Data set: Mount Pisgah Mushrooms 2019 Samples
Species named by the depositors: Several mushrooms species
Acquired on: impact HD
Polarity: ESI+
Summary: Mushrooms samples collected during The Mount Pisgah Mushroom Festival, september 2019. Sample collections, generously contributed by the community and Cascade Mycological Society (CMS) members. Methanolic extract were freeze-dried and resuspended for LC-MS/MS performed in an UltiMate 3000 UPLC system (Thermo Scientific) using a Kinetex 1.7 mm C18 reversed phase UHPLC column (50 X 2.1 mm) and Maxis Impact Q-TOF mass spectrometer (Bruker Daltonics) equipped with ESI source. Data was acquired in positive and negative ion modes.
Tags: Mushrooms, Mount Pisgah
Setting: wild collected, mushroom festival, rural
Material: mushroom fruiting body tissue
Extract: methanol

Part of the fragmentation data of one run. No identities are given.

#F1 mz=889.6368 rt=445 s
{81.0385 : 1 | 93.0428 : 1 | 105.0417 : 2 | 121.0762 : 1 | 157.0795 : 1 | 171.0962 : 1 | 173.1143 : 1 | 260.1970 : 1 | 299.1877 : 4 | 591.4399 : 9 | 592.4411 : 6 | 593.4398 : 2 | 613.4228 : 21 | 614.4246 : 10 | 615.4313 : 2 | 621.4869 : 1 | 671.5189 : 1 | 717.4538 : 1 | 718.4498 : 2 | 719.4569 : 1 | 736.6135 : 3 | 737.6130 : 2 | 741.4322 : 1 | 758.5982 : 2 | 869.6611 : 3 | 886.5504 : 1 | 887.6815 : 1 | 889.6378 : 100}

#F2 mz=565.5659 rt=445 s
{132.0776 : 3 | 281.2822 : 15 | 282.2671 : 100 | 283.2692 : 26 | 284.2742 : 4 | 299.2933 : 21 | 300.2962 : 4 | 309.3164 : 19 | 310.3006 : 99 | 311.3030 : 24 | 327.3255 : 36 | 328.3327 : 4 | 563.3636 : 2 | 565.5645 : 7}

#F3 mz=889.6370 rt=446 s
{119.0608 : 1 | 121.0802 : 2 | 131.0610 : 1 | 133.0794 : 1 | 143.0634 : 1 | 145.0784 : 2 | 147.0937 : 1 | 171.1007 : 1 | 173.1116 : 3 | 259.1886 : 2 | 260.1970 : 1 | 299.1874 : 4 | 591.4429 : 8 | 592.4445 : 7 | 593.4431 : 3 | 613.4233 : 22 | 614.4264 : 10 | 615.4282 : 2 | 671.5242 : 2 | 717.4388 : 2 | 718.4550 : 2 | 719.4662 : 1 | 736.6169 : 4 | 737.6172 : 2 | 758.5927 : 2 | 868.6568 : 2 | 869.6710 : 2 | 889.6376 : 100}

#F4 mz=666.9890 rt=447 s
{101.0431 : 23 | 113.0327 : 14 | 115.0856 : 89 | 117.0669 : 20 | 173.1335 : 100 | 174.1373 : 13 | 175.1102 : 14 | 177.1425 : 14 | 185.1145 : 16 | 231.1806 : 43 | 233.1622 : 16 | 251.1801 : 14 | 261.2137 : 12 | 283.1073 : 15 | 311.2860 : 20 | 365.2277 : 14 | 495.2672 : 16 | 573.4810 : 23 | 590.5021 : 13 | 619.5376 : 13 | 663.4808 : 17 | 664.3974 : 18 | 664.4515 : 33 | 665.4655 : 35}

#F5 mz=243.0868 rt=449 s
{80.0195 : 5 | 124.0578 : 7 | 129.0419 : 4 | 144.0312 : 7 | 145.0745 : 4 | 153.0486 : 8 | 154.0582 : 7 | 158.0462 : 5 | 159.0577 : 15 | 169.0793 : 6 | 179.0653 : 16 | 183.0611 : 10 | 187.0564 : 100 | 188.0612 : 16 | 200.0610 : 6 | 214.0439 : 12 | 215.0536 : 20 | 215.0867 : 54 | 216.0536 : 4 | 216.0921 : 11 | 224.1536 : 5 | 225.0734 : 24 | 227.0549 : 10 | 228.0630 : 51 | 229.0666 : 7 | 243.0864 : 95}

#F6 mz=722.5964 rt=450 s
{81.0387 : 2 | 95.0566 : 4 | 120.9415 : 9 | 236.1344 : 9 | 237.1357 : 3 | 263.2239 : 3 | 439.2219 : 3 | 442.3513 : 5 | 443.3484 : 3 | 457.2239 : 4 | 460.3594 : 32 | 461.3635 : 9 | 480.3589 : 3 | 498.3759 : 14 | 499.3752 : 4 | 599.5037 : 15 | 600.5051 : 8 | 601.5162 : 12 | 602.5255 : 6 | 621.4867 : 24 | 622.4856 : 15 | 623.5014 : 13 | 624.5027 : 6 | 686.4411 : 2 | 719.4600 : 13 | 719.5687 : 2 | 720.4679 : 9 | 722.5969 : 100}

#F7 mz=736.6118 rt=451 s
{144.0789 : 2 | 162.0916 : 1 | 236.1340 : 12 | 237.1372 : 1 | 456.3643 : 6 | 457.3681 : 2 | 474.3755 : 40 | 475.3790 : 12 | 476.3817 : 2 | 480.3650 : 4 | 481.3677 : 2 | 498.3761 : 15 | 499.3799 : 5 | 500.3833 : 1 | 736.6120 : 100}

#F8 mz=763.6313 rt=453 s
{144.0785 : 5 | 162.0904 : 4 | 236.1342 : 24 | 474.3749 : 4 | 480.3641 : 12 | 481.3678 : 3 | 482.3800 : 7 | 498.3764 : 58 | 499.3818 : 18 | 500.3902 : 48 | 501.3940 : 11 | 502.4032 : 5 | 575.5038 : 12 | 576.5071 : 4 | 671.5222 : 2 | 672.5250 : 18 | 673.5290 : 36 | 674.5318 : 5 | 685.5596 : 4 | 686.5629 : 5 | 734.5954 : 5 | 750.5859 : 4 | 759.5972 : 4 | 760.4810 : 2 | 760.6097 : 100 | 761.6133 : 44 | 763.6311 : 68}

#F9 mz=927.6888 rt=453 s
{91.0251 : 12 | 93.0411 : 13 | 119.0605 : 11 | 121.0751 : 15 | 133.0773 : 20 | 143.0627 : 12 | 147.0936 : 23 | 157.0813 : 11 | 161.1107 : 17 | 171.0979 : 12 | 173.1118 : 23 | 183.0976 : 11 | 199.1304 : 11 | 239.1628 : 12 | 259.1918 : 21 | 315.2222 : 11 | 333.2322 : 12 | 351.2618 : 14 | 517.4001 : 23 | 591.4424 : 62 | 592.4399 : 47 | 671.5239 : 16 | 736.6130 : 11 | 758.5956 : 58 | 759.5945 : 19 | 867.6559 : 100 | 868.6566 : 56 | 869.6655 : 24}

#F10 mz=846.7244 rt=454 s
{144.0784 : 2 | 162.0906 : 1 | 236.1339 : 6 | 355.0628 : 2 | 356.0644 : 1 | 371.0956 : 1 | 480.3668 : 3 | 498.3768 : 15 | 499.3783 : 3 | 500.3807 : 1 | 566.4744 : 2 | 575.4980 : 1 | 584.4190 : 1 | 584.4900 : 19 | 585.4907 : 7 | 586.4974 : 4 | 587.5099 : 2 | 671.5324 : 1 | 717.4477 : 2 | 736.6129 : 4 | 737.6072 : 2 | 756.6252 : 1 | 759.5870 : 1 | 778.5829 : 2 | 843.5825 : 1 | 843.6453 : 1 | 843.6898 : 1 | 846.7223 : 100}

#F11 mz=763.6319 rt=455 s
{144.0777 : 6 | 162.0916 : 3 | 236.1340 : 23 | 474.3737 : 5 | 480.3651 : 12 | 481.3655 : 3 | 482.3795 : 6 | 498.3758 : 61 | 499.3795 : 14 | 500.3911 : 51 | 501.3961 : 14 | 502.3999 : 5 | 575.5046 : 16 | 576.5098 : 5 | 602.5245 : 3 | 671.5279 : 5 | 672.5274 : 24 | 673.5321 : 55 | 674.5355 : 11 | 685.5633 : 4 | 686.5627 : 9 | 687.5662 : 3 | 734.5917 : 5 | 750.5898 : 5 | 759.6003 : 4 | 760.6077 : 100 | 761.6151 : 51 | 763.6307 : 82}

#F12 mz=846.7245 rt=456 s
{144.0803 : 2 | 162.0924 : 1 | 184.0559 : 1 | 236.1345 : 5 | 237.1334 : 1 | 355.0638 : 4 | 356.0647 : 1 | 359.0242 : 1 | 371.0900 : 2 | 429.0806 : 1 | 480.3665 : 2 | 498.3747 : 9 | 499.3781 : 3 | 566.4777 : 3 | 567.4801 : 2 | 575.5010 : 1 | 584.4871 : 18 | 585.4894 : 8 | 586.5036 : 6 | 587.5029 : 2 | 717.4441 : 2 | 736.6096 : 4 | 737.6165 : 2 | 758.5988 : 2 | 759.5872 : 2 | 843.6635 : 2 | 844.6948 : 1 | 846.7227 : 100}

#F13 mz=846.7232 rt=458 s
{144.0799 : 2 | 236.1312 : 6 | 281.0420 : 1 | 284.9979 : 3 | 299.0511 : 3 | 341.0108 : 1 | 355.0607 : 8 | 356.0628 : 2 | 359.0205 : 3 | 371.0906 : 4 | 429.0801 : 2 | 480.3646 : 3 | 498.3771 : 9 | 499.3901 : 3 | 566.4737 : 2 | 584.4871 : 19 | 585.4902 : 7 | 586.5063 : 6 | 587.5078 : 1 | 717.4488 : 3 | 736.6131 : 5 | 737.6199 : 2 | 739.4297 : 1 | 758.5870 : 3 | 759.5770 : 1 | 843.6925 : 3 | 844.6873 : 1 | 846.7214 : 100}

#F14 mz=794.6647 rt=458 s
{123.0303 : 2 | 236.1348 : 2 | 474.3763 : 15 | 475.3833 : 3 | 480.3655 : 2 | 498.3745 : 4 | 736.6113 : 100 | 737.6144 : 49 | 738.6174 : 12 | 739.6208 : 2 | 791.5867 : 2}

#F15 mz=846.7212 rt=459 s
{144.0779 : 2 | 223.0481 : 3 | 225.0257 : 2 | 236.1337 : 6 | 266.9829 : 2 | 281.0340 : 2 | 284.9983 : 3 | 299.0499 : 4 | 355.0618 : 16 | 356.0622 : 4 | 359.0237 : 5 | 360.0161 : 1 | 371.0923 : 6 | 429.0868 : 3 | 445.1149 : 2 | 480.3653 : 3 | 498.3738 : 10 | 499.3762 : 4 | 566.4716 : 2 | 584.4875 : 18 | 585.4883 : 4 | 586.4973 : 6 | 587.5085 : 3 | 717.4543 : 2 | 736.6129 : 6 | 737.6201 : 2 | 758.5876 : 2 | 846.7222 : 100}

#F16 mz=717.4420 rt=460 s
{95.0562 : 6 | 120.9402 : 13 | 124.9125 : 6 | 142.9241 : 8 | 263.2240 : 8 | 337.2662 : 5 | 437.1985 : 15 | 439.2185 : 4 | 457.2290 : 4 | 460.3618 : 13 | 461.2012 : 27 | 462.2060 : 6 | 497.2742 : 7 | 575.4996 : 28 | 576.5075 : 10 | 595.4807 : 5 | 599.5039 : 48 | 600.5061 : 18 | 601.5163 : 20 | 602.5212 : 6 | 617.4513 : 19 | 618.4542 : 8 | 621.4856 : 39 | 622.4862 : 11 | 623.5006 : 12 | 624.5071 : 5 | 715.4318 : 6 | 717.4459 : 100}

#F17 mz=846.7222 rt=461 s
{144.0783 : 2 | 223.0452 : 5 | 225.0233 : 3 | 236.1345 : 6 | 281.0373 : 3 | 284.9954 : 3 | 299.0522 : 5 | 300.0509 : 2 | 341.0071 : 2 | 355.0604 : 19 | 356.0590 : 4 | 359.0189 : 8 | 371.0910 : 6 | 429.0823 : 5 | 445.1154 : 2 | 480.3639 : 3 | 498.3755 : 12 | 499.3780 : 3 | 566.4697 : 3 | 584.4838 : 20 | 585.4922 : 8 | 586.4993 : 5 | 587.5106 : 2 | 717.4477 : 3 | 736.6102 : 4 | 739.4279 : 3 | 758.5923 : 3 | 846.7227 : 100}

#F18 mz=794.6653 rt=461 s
{474.3753 : 11 | 475.3755 : 5 | 498.3770 : 6 | 736.6113 : 100 | 737.6145 : 53 | 738.6177 : 17 | 739.6266 : 2 | 762.6208 : 3 | 791.5363 : 9 | 792.5393 : 3 | 792.5936 : 3}

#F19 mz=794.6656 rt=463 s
{236.1338 : 3 | 474.3742 : 14 | 475.3806 : 4 | 498.3802 : 5 | 511.2890 : 2 | 736.6120 : 100 | 737.6157 : 48 | 738.6174 : 14 | 739.6225 : 3 | 791.5304 : 15 | 792.5334 : 10}

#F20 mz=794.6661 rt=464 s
{236.1349 : 3 | 474.3758 : 16 | 475.3792 : 5 | 480.3696 : 2 | 498.3747 : 5 | 736.6122 : 100 | 737.6158 : 52 | 738.6176 : 12 | 791.5330 : 5 | 792.5317 : 3}

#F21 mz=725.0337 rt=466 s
{115.0863 : 12 | 117.0661 : 5 | 120.9404 : 3 | 173.1343 : 34 | 174.1315 : 3 | 185.1136 : 7 | 214.1398 : 6 | 231.1805 : 9 | 233.1575 : 3 | 272.1847 : 3 | 289.2239 : 4 | 460.3591 : 19 | 461.3608 : 5 | 498.3729 : 9 | 499.3764 : 3 | 601.5230 : 5 | 602.5203 : 8 | 623.5049 : 14 | 624.5028 : 7 | 625.5098 : 4 | 663.4554 : 5 | 685.4346 : 9 | 686.4343 : 3 | 721.4797 : 7 | 722.4835 : 10 | 722.5973 : 100 | 723.4077 : 3 | 723.4847 : 5}

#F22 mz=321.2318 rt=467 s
{81.0401 : 5 | 95.0566 : 12 | 97.0734 : 4 | 109.0373 : 8 | 119.0614 : 4 | 121.0744 : 6 | 123.0552 : 100 | 124.0591 : 6 | 133.0778 : 5 | 135.0562 : 17 | 135.0919 : 5 | 137.0712 : 17 | 145.0772 : 4 | 149.0724 : 5 | 149.1088 : 5 | 161.1103 : 6 | 163.0955 : 4 | 179.1232 : 91 | 180.1267 : 13 | 205.1398 : 5 | 233.1734 : 4 | 247.1557 : 10 | 265.1664 : 67 | 266.1678 : 10 | 279.1833 : 4 | 303.2173 : 5 | 319.1591 : 4 | 321.2314 : 57}

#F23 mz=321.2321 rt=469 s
{81.0383 : 2 | 95.0574 : 6 | 105.0425 : 2 | 109.0387 : 8 | 119.0597 : 2 | 121.0748 : 3 | 123.0554 : 33 | 124.0557 : 3 | 135.0571 : 4 | 137.0738 : 4 | 143.0638 : 2 | 145.0775 : 2 | 179.1232 : 100 | 180.1263 : 12 | 187.1275 : 2 | 193.1401 : 6 | 265.1656 : 21 | 266.1667 : 4 | 303.2158 : 3 | 321.2321 : 31}

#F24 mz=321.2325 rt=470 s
{79.0238 : 2 | 95.0572 : 3 | 105.0401 : 2 | 109.0388 : 6 | 123.0564 : 16 | 135.0558 : 6 | 137.0719 : 2 | 179.1239 : 100 | 180.1270 : 11 | 193.1423 : 3 | 265.1678 : 5 | 303.2193 : 2 | 321.2307 : 18}

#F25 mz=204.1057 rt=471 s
{69.0370 : 5 | 85.0576 : 5 | 88.0097 : 11 | 98.0690 : 37 | 102.0257 : 8 | 116.0434 : 8 | 149.0826 : 6 | 158.0974 : 100 | 161.0626 : 6 | 163.0108 : 9 | 165.0933 : 6 | 188.0220 : 12 | 204.1036 : 6}

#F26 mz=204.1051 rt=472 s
{84.0166 : 5 | 84.9989 : 6 | 88.0123 : 6 | 90.0257 : 7 | 98.0683 : 30 | 102.0283 : 5 | 116.0463 : 9 | 134.0399 : 7 | 135.9483 : 6 | 158.0951 : 100 | 163.0133 : 6}

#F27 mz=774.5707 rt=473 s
{117.0627 : 6 | 173.1311 : 6 | 175.1111 : 4 | 180.0610 : 5 | 355.0685 : 5 | 365.0956 : 4 | 437.1973 : 5 | 498.3674 : 6 | 514.3777 : 5 | 671.5335 : 4 | 685.5027 : 6 | 686.5010 : 5 | 687.5014 : 100 | 688.5001 : 49 | 689.4980 : 22 | 690.5183 : 5 | 700.5254 : 8 | 701.5460 : 4 | 715.4918 : 4 | 739.4284 : 29 | 740.4390 : 16 | 760.6136 : 11 | 771.5189 : 7 | 771.6052 : 6 | 771.6945 : 4 | 772.4984 : 8 | 772.5942 : 7 | 774.5719 : 91}

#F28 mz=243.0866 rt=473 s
{131.0658 : 7 | 132.0600 : 5 | 140.0396 : 6 | 153.0470 : 5 | 154.0553 : 5 | 159.0684 : 7 | 159.0945 : 8 | 160.0652 : 5 | 161.9488 : 5 | 169.0787 : 7 | 172.0672 : 8 | 179.0657 : 14 | 183.0627 : 12 | 184.9610 : 5 | 187.0555 : 100 | 188.0620 : 16 | 214.0493 : 8 | 215.0519 : 20 | 215.0892 : 75 | 224.1488 : 6 | 225.0765 : 16 | 227.0525 : 6 | 228.0635 : 58 | 243.0869 : 70}

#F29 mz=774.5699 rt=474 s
{81.0015 : 3 | 177.0871 : 3 | 179.0455 : 3 | 184.0565 : 5 | 335.1449 : 3 | 437.1808 : 6 | 498.3694 : 4 | 671.5268 : 6 | 685.5016 : 5 | 687.5032 : 93 | 688.5045 : 48 | 689.5012 : 21 | 690.5041 : 8 | 700.5294 : 10 | 701.5165 : 3 | 702.5375 : 8 | 705.6207 : 6 | 715.5131 : 8 | 739.4235 : 24 | 740.4328 : 10 | 742.4459 : 3 | 760.6249 : 8 | 761.6161 : 5 | 771.4872 : 11 | 771.6122 : 6 | 772.5081 : 6 | 772.5997 : 4 | 774.5688 : 100}

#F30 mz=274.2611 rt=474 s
{89.0461 : 4 | 102.0629 : 4 | 105.0412 : 4 | 106.0592 : 6 | 117.0428 : 3 | 189.0920 : 3 | 191.0622 : 4 | 205.0842 : 4 | 218.0604 : 3 | 218.0938 : 3 | 230.1221 : 5 | 244.0914 : 3 | 254.2577 : 3 | 256.2495 : 19 | 257.2560 : 5 | 272.1294 : 6 | 274.2617 : 100}

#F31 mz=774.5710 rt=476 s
{104.0428 : 4 | 173.1337 : 7 | 365.0994 : 5 | 436.3050 : 3 | 437.1825 : 5 | 437.3173 : 3 | 461.1994 : 4 | 498.3723 : 3 | 661.4800 : 6 | 671.5200 : 6 | 685.5052 : 8 | 687.5016 : 100 | 688.5038 : 47 | 689.5101 : 12 | 690.5124 : 6 | 700.5222 : 6 | 701.5334 : 6 | 715.5159 : 5 | 718.4442 : 4 | 739.4302 : 29 | 740.4282 : 4 | 760.6201 : 6 | 761.6073 : 4 | 771.4941 : 12 | 771.6530 : 3 | 772.4753 : 4 | 772.5847 : 8 | 774.5681 : 94}

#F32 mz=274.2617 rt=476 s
{88.0478 : 8 | 102.0630 : 4 | 106.0576 : 5 | 117.0421 : 3 | 203.0640 : 3 | 212.2234 : 3 | 218.0866 : 3 | 230.1279 : 4 | 230.2322 : 4 | 231.2357 : 4 | 256.2463 : 10 | 257.2493 : 2 | 272.1335 : 12 | 274.2606 : 100}

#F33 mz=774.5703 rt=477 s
{101.0429 : 2 | 184.0549 : 3 | 365.0994 : 5 | 436.3024 : 3 | 437.1901 : 5 | 498.3755 : 3 | 671.5247 : 4 | 685.5007 : 8 | 686.4989 : 2 | 687.4993 : 100 | 688.5036 : 39 | 689.4442 : 3 | 689.5043 : 13 | 690.5021 : 3 | 700.5084 : 6 | 701.5316 : 6 | 715.4884 : 3 | 715.5267 : 4 | 716.5169 : 3 | 739.4305 : 26 | 740.4299 : 7 | 741.4308 : 2 | 760.6009 : 9 | 761.6118 : 4 | 771.5054 : 8 | 772.4877 : 4 | 772.5848 : 6 | 774.5712 : 89}

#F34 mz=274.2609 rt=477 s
{70.0333 : 9 | 88.0463 : 12 | 102.0646 : 4 | 105.0434 : 6 | 106.0591 : 7 | 117.0456 : 4 | 230.1246 : 4 | 230.2366 : 3 | 254.2313 : 5 | 255.2397 : 3 | 256.2486 : 12 | 257.2517 : 4 | 272.1296 : 8 | 274.2607 : 100}

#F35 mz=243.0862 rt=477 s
{82.9832 : 14 | 86.0666 : 8 | 114.9560 : 6 | 129.0482 : 5 | 133.9516 : 8 | 157.0481 : 6 | 158.0895 : 5 | 159.0614 : 19 | 169.0830 : 9 | 176.0445 : 8 | 182.0522 : 6 | 183.0609 : 10 | 184.0693 : 6 | 187.0567 : 100 | 188.0583 : 12 | 214.0457 : 7 | 215.0512 : 35 | 215.0898 : 47 | 216.0915 : 10 | 224.1470 : 9 | 225.0738 : 35 | 228.0609 : 50 | 241.0701 : 8 | 243.0861 : 72}

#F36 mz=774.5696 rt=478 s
{99.0518 : 4 | 123.0569 : 4 | 365.0991 : 6 | 436.3156 : 5 | 498.3688 : 4 | 499.3796 : 4 | 531.4893 : 4 | 671.5189 : 9 | 685.5034 : 11 | 686.5280 : 6 | 687.5029 : 100 | 688.5076 : 57 | 689.5032 : 18 | 690.5038 : 7 | 700.5288 : 10 | 715.5156 : 7 | 739.4303 : 24 | 740.4442 : 5 | 741.4247 : 4 | 759.5903 : 3 | 760.6112 : 10 | 771.4893 : 10 | 771.5618 : 6 | 771.6478 : 4 | 772.4758 : 4 | 772.5100 : 5 | 772.5806 : 4 | 774.5699 : 95}

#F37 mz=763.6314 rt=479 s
{236.1333 : 9 | 393.2897 : 2 | 416.2764 : 3 | 480.3635 : 4 | 482.3818 : 4 | 498.3761 : 22 | 499.3790 : 7 | 500.3903 : 18 | 501.3948 : 5 | 502.4013 : 3 | 575.5016 : 6 | 671.5219 : 5 | 672.5270 : 40 | 673.5301 : 100 | 674.5349 : 19 | 675.5321 : 5 | 685.5554 : 6 | 686.5610 : 20 | 687.5710 : 3 | 759.5950 : 9 | 760.6022 : 88 | 761.6063 : 29 | 763.6304 : 34}

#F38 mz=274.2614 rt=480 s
{70.0369 : 4 | 86.0307 : 3 | 88.0466 : 11 | 102.0638 : 3 | 103.0268 : 3 | 105.0425 : 4 | 106.0594 : 14 | 117.0426 : 7 | 191.0661 : 4 | 212.2147 : 3 | 218.0903 : 4 | 230.2362 : 4 | 254.2310 : 6 | 256.2491 : 18 | 272.1304 : 12 | 274.2610 : 100}

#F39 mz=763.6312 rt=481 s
{236.1339 : 10 | 393.2896 : 2 | 395.2993 : 3 | 415.2721 : 3 | 416.2830 : 3 | 480.3663 : 5 | 482.3813 : 3 | 498.3772 : 22 | 499.3785 : 6 | 500.3902 : 20 | 501.4000 : 5 | 575.5039 : 6 | 671.5248 : 6 | 672.5276 : 39 | 673.5296 : 100 | 674.5326 : 16 | 675.5459 : 2 | 685.5566 : 6 | 686.5631 : 15 | 687.5699 : 3 | 759.5963 : 8 | 760.6033 : 95 | 761.6071 : 27 | 763.6288 : 33}

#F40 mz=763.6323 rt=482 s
{236.1353 : 8 | 416.2802 : 3 | 480.3681 : 5 | 498.3784 : 22 | 499.3801 : 5 | 500.3920 : 20 | 501.3958 : 5 | 575.5010 : 5 | 576.5030 : 3 | 671.5268 : 6 | 672.5280 : 45 | 673.5305 : 100 | 674.5325 : 18 | 675.5378 : 3 | 685.5610 : 8 | 686.5627 : 19 | 687.5626 : 3 | 692.6196 : 4 | 701.5240 : 3 | 759.5942 : 11 | 760.6009 : 98 | 761.6069 : 26 | 763.6306 : 39}

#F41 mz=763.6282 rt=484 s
{236.1335 : 11 | 416.2821 : 3 | 480.3614 : 6 | 482.3796 : 4 | 498.3751 : 25 | 499.3814 : 8 | 500.3916 : 18 | 501.3945 : 5 | 575.5007 : 3 | 671.5211 : 5 | 672.5283 : 38 | 673.5298 : 99 | 674.5329 : 17 | 675.5353 : 2 | 685.5585 : 6 | 686.5627 : 17 | 687.5619 : 3 | 692.6147 : 4 | 693.6240 : 3 | 759.5976 : 8 | 760.6025 : 100 | 761.6093 : 25 | 763.6320 : 31}

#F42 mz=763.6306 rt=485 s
{236.1336 : 8 | 416.2804 : 3 | 480.3665 : 5 | 481.3677 : 2 | 482.3795 : 3 | 498.3754 : 18 | 499.3786 : 5 | 500.3908 : 20 | 501.3949 : 7 | 575.4993 : 5 | 671.5154 : 5 | 672.5275 : 40 | 673.5303 : 100 | 674.5323 : 18 | 675.5417 : 3 | 684.5634 : 2 | 685.5550 : 8 | 686.5610 : 13 | 687.5694 : 5 | 692.6151 : 6 | 693.6201 : 4 | 701.5273 : 4 | 759.5973 : 10 | 760.6014 : 97 | 761.6064 : 27 | 763.6312 : 31}

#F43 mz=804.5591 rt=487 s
{86.0667 : 19 | 104.0445 : 7 | 132.0778 : 26 | 146.9585 : 87 | 197.0573 : 7 | 365.0929 : 7 | 559.4492 : 7 | 575.5035 : 10 | 576.5143 : 11 | 599.5089 : 27 | 600.5135 : 15 | 621.4874 : 76 | 622.4895 : 24 | 623.4927 : 7 | 707.6122 : 8 | 713.5344 : 8 | 714.5460 : 8 | 717.4444 : 10 | 736.6059 : 42 | 737.6107 : 11 | 745.4801 : 72 | 746.4827 : 38 | 755.3958 : 7 | 763.4389 : 10 | 801.5714 : 16 | 802.5944 : 7 | 802.6419 : 9 | 804.5554 : 100}

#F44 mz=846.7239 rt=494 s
{158.9435 : 4 | 176.0437 : 2 | 184.9604 : 2 | 226.9373 : 2 | 236.1345 : 4 | 417.7560 : 2 | 480.3623 : 4 | 498.3770 : 13 | 499.3737 : 2 | 566.4818 : 4 | 567.4866 : 2 | 575.4966 : 3 | 583.2826 : 2 | 584.4855 : 14 | 585.4955 : 10 | 586.5041 : 7 | 587.4980 : 3 | 639.4944 : 2 | 671.5201 : 5 | 717.4445 : 4 | 736.6119 : 7 | 737.6117 : 5 | 739.4297 : 3 | 758.5901 : 10 | 759.6044 : 8 | 843.6953 : 2 | 846.7243 : 100}

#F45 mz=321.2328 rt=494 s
{81.0391 : 4 | 95.0595 : 4 | 109.0375 : 6 | 119.0585 : 4 | 123.0540 : 27 | 159.0957 : 5 | 177.1152 : 3 | 179.1233 : 100 | 184.9613 : 8 | 193.1363 : 3 | 205.1418 : 4 | 265.1661 : 16 | 266.1715 : 6 | 319.2679 : 3 | 321.2332 : 19}

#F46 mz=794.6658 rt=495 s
{176.0109 : 2 | 178.9737 : 6 | 236.1337 : 4 | 474.3769 : 14 | 475.3785 : 5 | 498.3768 : 7 | 499.3754 : 2 | 736.6119 : 100 | 737.6143 : 50 | 738.6227 : 12}

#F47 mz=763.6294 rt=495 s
{113.0334 : 3 | 236.1344 : 10 | 392.2801 : 3 | 415.2761 : 2 | 416.2814 : 3 | 421.3438 : 2 | 480.3678 : 5 | 482.3839 : 5 | 498.3761 : 28 | 499.3807 : 6 | 500.3920 : 21 | 501.3951 : 7 | 502.4014 : 3 | 575.4984 : 4 | 639.4937 : 12 | 640.5075 : 3 | 671.5248 : 7 | 672.5277 : 37 | 673.5309 : 96 | 674.5315 : 16 | 675.5350 : 3 | 685.5608 : 9 | 686.5638 : 15 | 687.5620 : 4 | 759.5963 : 8 | 760.6017 : 100 | 761.6088 : 36 | 763.6294 : 55}

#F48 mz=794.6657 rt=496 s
{178.9731 : 4 | 236.1316 : 2 | 474.3754 : 13 | 475.3829 : 4 | 480.3652 : 2 | 498.3759 : 7 | 736.6121 : 100 | 737.6162 : 53 | 738.6161 : 14}

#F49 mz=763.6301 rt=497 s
{236.1353 : 6 | 392.2769 : 3 | 393.2958 : 3 | 416.2782 : 3 | 480.3647 : 5 | 482.3784 : 4 | 498.3776 : 19 | 499.3765 : 6 | 500.3914 : 19 | 501.3946 : 4 | 575.4967 : 3 | 639.4962 : 4 | 671.5251 : 7 | 672.5289 : 39 | 673.5305 : 92 | 674.5318 : 18 | 675.5353 : 3 | 685.5588 : 6 | 686.5613 : 15 | 687.5673 : 2 | 701.5261 : 3 | 759.5959 : 8 | 760.6026 : 100 | 761.6067 : 24 | 763.6306 : 40}

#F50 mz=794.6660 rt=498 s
{236.1356 : 3 | 474.3745 : 17 | 475.3824 : 5 | 480.3615 : 3 | 498.3752 : 6 | 499.3802 : 2 | 736.6116 : 100 | 737.6147 : 45 | 738.6162 : 11}

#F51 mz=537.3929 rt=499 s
{97.0386 : 3 | 176.0416 : 3 | 183.0435 : 3 | 184.9580 : 3 | 251.0758 : 3 | 256.2522 : 6 | 281.2804 : 4 | 282.2648 : 16 | 299.2978 : 6 | 311.2787 : 3 | 312.2874 : 3 | 365.0962 : 5 | 408.4113 : 5 | 535.3489 : 4 | 537.3906 : 100}
